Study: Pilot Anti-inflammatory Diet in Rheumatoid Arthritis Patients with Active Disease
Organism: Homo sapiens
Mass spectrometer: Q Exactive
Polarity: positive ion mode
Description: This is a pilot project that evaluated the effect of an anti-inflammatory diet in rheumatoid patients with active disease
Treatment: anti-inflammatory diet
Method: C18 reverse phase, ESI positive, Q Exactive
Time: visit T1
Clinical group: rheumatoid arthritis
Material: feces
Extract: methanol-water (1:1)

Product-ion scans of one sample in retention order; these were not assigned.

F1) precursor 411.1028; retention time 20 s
# strong [> 50 %]
245.0511
# medium [15–50 %]
143.0192	185.0300
# weak [≤ 15 %]
72.0819	84.0815	97.0293	110.0719	127.0244	128.0712	129.0039	130.0867	147.0148	155.0192	161.0305	167.0201	169.0354	173.0304	187.0456	189.0246	197.0302	203.0420	215.0406	227.0409	231.0365	249.0465	257.0527	263.0599	274.9649	275.0615	291.0569	305.0712	313.0195	365.0955	367.9438	388.9161	411.1002

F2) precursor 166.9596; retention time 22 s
# strong [> 50 %]
156.9750
# weak [≤ 15 %]
84.0815	119.0193	124.0505	138.9643	144.0329

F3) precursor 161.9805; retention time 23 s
# strong [> 50 %]
156.9750
# medium [15–50 %]
116.0533
# weak [≤ 15 %]
74.0066	100.0249	116.0707	120.0118	138.9642	161.9801

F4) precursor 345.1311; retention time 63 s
# strong [> 50 %]
345.1316
# weak [≤ 15 %]
72.0816	84.0455	84.0816	86.0971	132.0444	134.0598	136.0765	177.0548	259.1196	302.1245	309.1825	309.8128

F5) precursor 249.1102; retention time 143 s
# strong [> 50 %]
249.1072
# weak [≤ 15 %]
70.0659	73.0825	84.0816	102.0841	183.1766	231.0996

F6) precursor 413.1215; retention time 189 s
# strong [> 50 %]
413.1215
# weak [≤ 15 %]
70.0660	72.0815	84.0814	86.0972	127.9986	158.9422	218.0561

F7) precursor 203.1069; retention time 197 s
# strong [> 50 %]
203.1069
# weak [≤ 15 %]
86.0972	91.9188	95.0860	115.0546	133.1019	143.0859	147.0441	147.0807	147.1171	149.0598	160.0529	161.0601	171.0808	175.0759

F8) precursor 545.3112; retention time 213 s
# strong [> 50 %]
297.1592	421.2361
# medium [15–50 %]
271.1448	406.2156	420.2279	545.3140
# weak [≤ 15 %]
70.0662	86.9206	107.0501	133.0601	207.1126	274.9298	298.1676

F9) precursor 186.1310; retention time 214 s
# strong [> 50 %]
163.1152
# medium [15–50 %]
61.0113	75.0268	79.0218	93.0373	95.0164	145.1045
# weak [≤ 15 %]
58.0447	61.9363	62.9904	65.0809	77.0061	81.0010	81.9248	83.0864	84.9603	107.0528	121.0685	127.0942	138.0552	144.0654	181.1268	186.1316

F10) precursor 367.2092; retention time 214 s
# strong [> 50 %]
367.2094
# weak [≤ 15 %]
53.9502	59.9532	61.9872	62.0311	238.7979	286.3153	287.0572	340.1257

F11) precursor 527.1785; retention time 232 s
# strong [> 50 %]
402.0955	527.1791
# medium [15–50 %]
188.0686	330.0740	403.1033
# weak [≤ 15 %]
75.0692	104.9720	189.0780	238.0252	344.0903	347.7246	358.1066	402.0464	405.1121	435.0933	511.2577

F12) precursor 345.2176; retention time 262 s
# strong [> 50 %]
285.1963	345.2159
# medium [15–50 %]
146.0603	147.0556	284.2011
# weak [≤ 15 %]
161.0708	162.0547	166.0863	172.0390	180.1017	184.0757	205.0618	206.0688	207.0767	216.0655	219.0764	299.2109	310.1796	319.1095	327.1994	328.1888

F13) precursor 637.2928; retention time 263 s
# strong [> 50 %]
224.0661	335.1347
# medium [15–50 %]
212.0664	313.1524	347.1335
# weak [≤ 15 %]
57.0656	78.9051	85.8983	91.1076	180.9460	210.0507	211.0582	230.8430	345.1454	348.8221	382.7938	637.2960

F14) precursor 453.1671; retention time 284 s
# strong [> 50 %]
453.1688
# medium [15–50 %]
147.1171	201.1643
# weak [≤ 15 %]
51.0331	95.0863	107.0862	109.1015	119.0855	121.1014	133.1025	159.1172	173.1325	187.1481	189.1630	205.1583	291.1160

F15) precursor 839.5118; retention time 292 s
# strong [> 50 %]
411.1988	429.2090
# medium [15–50 %]
427.1928
# weak [≤ 15 %]
51.9290	91.9189	122.1361	152.0265	157.8219	227.7604	357.2777	395.1620	409.1828	410.2018	447.2131	465.2234	690.8585	785.2108

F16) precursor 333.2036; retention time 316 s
# strong [> 50 %]
333.2049
# medium [15–50 %]
193.1222
# weak [≤ 15 %]
57.4531	84.6720	108.5194	110.3780

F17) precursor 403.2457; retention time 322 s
# strong [> 50 %]
403.2452
# medium [15–50 %]
385.2344
# weak [≤ 15 %]
191.8339	367.2237

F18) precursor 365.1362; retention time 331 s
# strong [> 50 %]
365.1364
# weak [≤ 15 %]
86.9185	211.1498	224.1449	283.2431	309.2554

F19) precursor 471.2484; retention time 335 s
# strong [> 50 %]
471.2484
# medium [15–50 %]
134.9819
# weak [≤ 15 %]
79.0282	209.0190	299.6975	309.7101	377.2665

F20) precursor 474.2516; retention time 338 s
# strong [> 50 %]
415.2149	433.2241	469.2456
# medium [15–50 %]
203.0214	337.1454	339.1604	341.1792	357.1726	359.1870	413.2013	451.2344
# weak [≤ 15 %]
55.0155	89.0384	161.1688	185.0110	283.0992	369.2073	411.1833

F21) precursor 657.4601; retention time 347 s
# strong [> 50 %]
185.0109	189.0059	203.0216	215.0578	271.0841	299.1154	339.1836
# medium [15–50 %]
170.9951	174.9902	199.0266	213.0421	289.0947	337.1681	338.1864	355.1772	357.1941	373.1887
# weak [≤ 15 %]
131.0004	157.0157	158.9953	167.0367	171.0316	173.0109	177.0060	181.0524	187.0264	195.0682	209.0839	217.0371	243.0530	257.0683	285.0999	313.1314	335.1510	356.1970	375.2039

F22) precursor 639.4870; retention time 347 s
# strong [> 50 %]
339.2212	357.2317
# medium [15–50 %]
321.2104
# weak [≤ 15 %]
375.2421	380.2482	639.4880

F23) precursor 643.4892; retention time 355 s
# strong [> 50 %]
343.2223
# medium [15–50 %]
344.2274
# weak [≤ 15 %]
81.0706	93.9954	345.2289	553.3665	564.9753

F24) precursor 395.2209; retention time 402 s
# strong [> 50 %]
174.9903	189.0059	331.1784
# medium [15–50 %]
116.9726	116.9849	131.0004	145.0162	158.9953	170.9955	173.0112	177.0061	181.0523	185.0111	187.0278	195.0677	199.0266	203.0215	313.1672	349.1891
# weak [≤ 15 %]
143.0005	153.0211	155.0367	156.9800	157.0165	159.0320	167.0372	185.0471	191.0220	201.0419	209.0835	213.0434	217.0376	309.7558	349.1501	367.1989	372.2059

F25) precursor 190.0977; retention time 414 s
# strong [> 50 %]
190.0960
# medium [15–50 %]
107.0610	125.0712
# weak [≤ 15 %]
66.0347	84.0452	98.9436	108.0560	148.0872	149.0236	149.0715	149.0822	161.0924	172.0866	173.0826

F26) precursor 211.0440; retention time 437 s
# strong [> 50 %]
152.0070
# medium [15–50 %]
119.9575	151.0115	168.0768	169.0813
# weak [≤ 15 %]
58.0624	62.9362	69.0456	82.0270	122.0194	137.9678	150.0663	194.0180	211.0439

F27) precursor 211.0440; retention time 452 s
# strong [> 50 %]
152.0069
# medium [15–50 %]
168.0768	169.0806
# weak [≤ 15 %]
82.9226	91.8830	119.9573	150.0668	151.0118	151.0710	158.8190

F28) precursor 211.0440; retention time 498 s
# strong [> 50 %]
152.0070
# medium [15–50 %]
151.0116
# weak [≤ 15 %]
64.0092	108.1142	168.0770

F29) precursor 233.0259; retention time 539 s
# strong [> 50 %]
87.9776	104.0089
# medium [15–50 %]
147.0143	150.0662
# weak [≤ 15 %]
62.9826	93.9437	105.0039	159.1561

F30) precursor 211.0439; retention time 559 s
# strong [> 50 %]
152.0071
# medium [15–50 %]
151.0118	168.0777	170.0312
# weak [≤ 15 %]
65.0192

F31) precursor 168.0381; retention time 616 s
# strong [> 50 %]
125.0825	126.0864
# weak [≤ 15 %]
76.0919
